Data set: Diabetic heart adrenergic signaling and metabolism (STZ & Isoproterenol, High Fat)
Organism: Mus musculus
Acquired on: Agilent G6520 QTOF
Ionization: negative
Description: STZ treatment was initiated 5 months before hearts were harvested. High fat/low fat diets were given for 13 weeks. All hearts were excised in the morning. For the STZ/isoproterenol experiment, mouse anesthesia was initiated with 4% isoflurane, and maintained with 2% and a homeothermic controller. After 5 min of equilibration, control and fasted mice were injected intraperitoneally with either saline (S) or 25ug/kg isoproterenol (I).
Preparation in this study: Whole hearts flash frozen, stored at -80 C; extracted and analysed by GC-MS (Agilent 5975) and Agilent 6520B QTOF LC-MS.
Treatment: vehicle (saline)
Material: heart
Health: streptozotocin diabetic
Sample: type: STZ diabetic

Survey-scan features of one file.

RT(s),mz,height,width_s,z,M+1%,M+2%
1209,272.872,9.4e2,11,-,-,-
1210,459.038,3.8e3,7,-,-,-
1210,481.975,3.6e3,7,1,15,-
1210,588.059,1.9e3,8,1,34,-
1210,604.051,1.8e3,9,-,-,-
1210,254.025,1.3e3,6,-,-,-
1211,563.971,4.3e3,7,1,19,-
1211,485.977,1.4e3,8,-,-,-
1211,565.948,9.1e2,9,-,-,-
1211,683.932,8.7e2,6,-,-,-
1211,529.979,8.6e2,5,-,-,-
1212,459.986,3.1e3,8,-,-,-
1212,338.877,1.3e3,8,-,-,-
1212,585.957,8.5e2,7,-,-,-
1212,138.930,8.2e2,6,-,-,-
1213,114.929,3.7e3,7,-,-,-
1213,200.940,9.5e2,8,-,-,-
1213,278.910,8.1e2,11,-,-,-
1215,165.012,1.1e3,7,-,-,-
1216,1033.914,4.2e3,9,1,25,12
1216,414.833,1.2e3,21,-,-,-
1216,496.782,9.5e2,11,-,-,-
1217,158.923,1.7e3,21,-,-,-
1217,121.024,1.6e3,9,-,-,-
1217,214.886,1.6e3,20,-,-,-
1217,360.864,1.1e3,36,-,-,-
1218,254.970,4.8e3,7,-,-,-
1218,96.966,3.0e3,55,-,-,-
1218,436.809,2.3e3,21,-,-,-
1218,280.901,1.1e3,28,-,-,-
1219,232.899,4.5e3,18,-,-,-
1219,336.876,3.3e3,39,-,-,-
1219,472.806,8.0e2,14,-,-,-
1220,1001.893,8.2e2,34,-,-,-
1221,78.956,4.7e3,53,-,-,-
1221,318.863,1.2e3,13,-,-,-
1221,134.919,9.6e2,23,-,-,-
1222,330.871,2.3e3,17,-,-,-
1222,376.830,1.5e3,32,-,-,-
1222,531.259,8.7e2,53,-,-,-
1223,315.871,9.8e2,19,-,-,-
1223,278.855,8.0e2,14,-,-,-
1224,356.840,3.1e3,44,-,-,-
1224,175.939,8.3e2,17,-,-,-
1225,1017.943,2.8e3,23,-,-,-
1225,156.930,2.7e3,52,-,-,-
1225,450.822,1.8e3,48,-,-,-
1225,316.867,1.3e3,29,-,-,-
1225,454.812,1.3e3,19,-,-,-
1225,358.871,1.2e3,27,-,-,-
1225,280.229,1.2e3,19,-,-,-
1226,352.847,1.9e3,49,-,-,-
1226,256.227,1.1e3,87,-,-,-
1226,396.839,1.0e3,27,-,-,-
1227,238.894,1.2e3,19,-,-,-
1227,340.866,1.2e3,32,-,-,-
1227,298.862,1.1e3,46,-,-,-
1227,375.834,8.6e2,15,-,-,-
1228,394.835,2.3e3,31,-,-,-
1228,291.023,9.0e2,28,-,-,-
1229,476.809,1.4e3,28,-,-,-
1229,136.927,1.2e3,9,-,-,-
1230,436.805,1.8e3,20,-,-,-
1230,272.998,1.3e3,7,-,-,-
1230,237.895,1.0e3,33,-,-,-
1230,318.866,9.2e2,10,-,-,-
1230,416.840,8.8e2,17,-,-,-
1230,354.838,8.7e2,8,-,-,-
1231,276.883,1.5e3,29,-,-,-
1231,454.807,1.2e3,9,-,-,-
1231,260.902,1.1e3,41,-,-,-
1231,256.896,9.3e2,15,-,-,-
1232,392.848,1.4e3,35,-,-,-
1232,214.882,1.3e3,11,-,-,-
1232,496.781,8.5e2,15,-,-,-
1232,505.246,8.5e2,12,-,-,-
1232,999.897,8.3e2,35,-,-,-
1233,118.947,3.0e3,50,-,-,-
1234,374.836,4.5e3,40,1,21,-
1234,158.927,1.2e3,18,-,-,-
1234,280.226,1.1e3,12,-,-,-
1234,478.804,8.8e2,17,-,-,-
1235,200.939,1.2e3,17,-,-,-
1235,175.941,9.7e2,35,-,-,-
1236,514.768,1.1e3,27,-,-,-
1237,347.032,1.0e3,19,-,-,-
1238,434.810,2.8e3,30,-,-,-
1238,178.880,1.3e3,40,-,-,-
1238,398.841,1.1e3,25,1,32,-
1239,358.865,1.0e3,15,-,-,-
1240,512.776,1.1e3,23,-,-,-
1240,256.891,8.6e2,5,-,-,-
1241,220.892,9.9e2,34,-,-,-
1241,452.811,8.4e2,14,-,-,-
1243,138.927,8.1e2,29,-,-,-
1244,200.941,1.0e3,34,-,-,-
1244,340.871,8.9e2,24,-,-,-
1244,282.242,8.8e2,31,-,-,-
1245,276.881,1.5e3,10,-,-,-
1245,214.887,1.2e3,11,-,-,-
1246,276.878,1.4e3,16,-,-,-
1246,416.846,9.0e2,10,-,-,-
1248,476.814,1.1e3,23,1,29,-
1248,376.836,9.3e2,10,-,-,-
1248,178.959,9.1e2,14,-,-,-
1249,280.228,1.5e3,122,-,-,-
1249,295.871,1.1e3,32,-,-,-
1250,235.905,1.7e3,41,-,-,-
1250,196.910,1.1e3,15,-,-,-
1250,391.858,8.2e2,20,-,-,-
1251,338.875,1.8e3,42,-,-,-
1252,372.846,4.6e3,29,-,-,-
1252,330.885,2.8e3,23,1,19,-
1252,272.873,1.6e3,20,-,-,-
1253,194.898,2.9e3,20,-,-,-
1253,558.050,1.3e3,36,-,-,-
1254,390.856,3.3e3,27,-,-,-
1254,262.996,3.2e3,46,1,22,-
1254,432.811,2.0e3,33,1,32,-
1254,354.839,1.5e3,32,-,-,-
1254,178.956,8.4e2,17,-,-,-
1254,138.933,8.2e2,11,-,-,-
1255,200.937,8.1e2,8,-,-,-
1256,152.922,1.3e3,32,-,-,-
1257,260.904,1.1e3,17,-,-,-
1257,276.883,9.5e2,8,-,-,-
1258,346.045,1.3e3,46,-,-,-
1258,373.846,1.1e3,24,-,-,-
1258,159.007,8.7e2,26,-,-,-
1260,384.953,1.4e3,20,1,32,-
1260,332.857,1.1e3,12,-,-,-
1260,284.258,8.1e2,12,-,-,-
1261,274.874,1.3e3,30,-,-,-
1262,489.263,8.0e2,17,-,-,-
1263,176.890,1.2e3,9,-,-,-
1263,396.850,1.2e3,18,-,-,-
1264,214.911,1.3e3,10,-,-,-
1264,282.243,8.6e2,65,-,-,-
1264,352.846,9.6e2,17,-,-,-
1264,337.884,8.4e2,9,-,-,-
1265,306.067,4.3e3,41,-,-,-
1266,287.906,9.8e2,10,-,-,-
1267,156.936,1.3e3,30,-,-,-
1270,312.894,1.8e3,25,-,-,-
1270,282.239,8.0e2,9,-,-,-
1271,332.850,9.5e2,27,-,-,-
1272,112.933,1.1e3,16,-,-,-
1273,366.877,9.4e2,21,-,-,-
1275,214.907,1.9e3,24,-,-,-
1275,396.853,1.6e3,26,-,-,-
1275,330.852,9.1e2,22,-,-,-
1276,274.870,1.2e3,9,-,-,-
1276,461.260,1.2e3,64,-,-,-
1276,268.892,8.0e2,22,-,-,-
1277,335.892,8.2e2,21,-,-,-
1278,337.885,9.2e2,21,-,-,-
1279,370.857,1.1e3,25,-,-,-
1279,938.975,8.2e2,74,-,-,-
1280,233.916,4.1e3,25,-,-,-
1280,210.924,2.1e3,29,-,-,-
1280,176.039,8.9e2,26,-,-,-
1281,476.079,2.4e3,10,1,25,14
1281,310.892,2.4e3,23,-,-,-
1282,364.879,1.7e3,25,1,28,-
1282,122.964,1.4e3,40,-,-,-
1282,487.267,1.1e3,23,-,-,-
1284,292.882,3.9e3,28,-,-,-
1284,288.902,3.8e3,24,1,20,-
1284,287.902,1.4e3,19,-,-,-
1284,257.916,1.2e3,33,-,-,-
1285,293.881,8.2e2,32,-,-,-
1286,155.941,1.1e3,32,-,-,-
1286,487.272,9.1e2,20,-,-,-
1286,138.935,8.9e2,37,-,-,-
1287,344.099,2.3e3,9,-,-,-
1287,372.128,1.1e3,6,-,-,-
1287,509.081,8.1e2,9,-,-,-
1288,358.114,2.5e3,8,1,26,-
1289,384.021,4.8e3,8,-,-,-
1289,350.851,3.8e3,7,1,34,-
1289,196.898,2.8e3,10,-,-,-
1289,247.047,1.1e3,24,-,-,-
1289,449.277,9.7e2,50,-,-,-
1289,428.823,8.9e2,9,1,39,-
1289,270.883,8.8e2,7,-,-,-
1289,421.996,8.3e2,6,-,-,-
1290,195.899,4.3e3,8,-,-,-
1290,136.887,2.1e3,7,-,-,-
1290,399.993,1.3e3,7,-,-,-
1290,135.889,9.5e2,5,-,-,-
1290,419.997,8.8e2,8,-,-,-
1291,192.905,1.7e3,8,-,-,-
1291,440.014,1.5e3,9,-,-,-
1291,159.887,1.1e3,6,-,-,-
1291,177.889,1.0e3,8,-,-,-
1291,178.883,9.4e2,19,-,-,-
1291,405.996,9.0e2,6,-,-,-
1292,732.059,2.6e3,9,-,-,-
1293,1058.118,1.0e3,8,1,45,-
1294,482.963,8.5e2,16,-,-,-
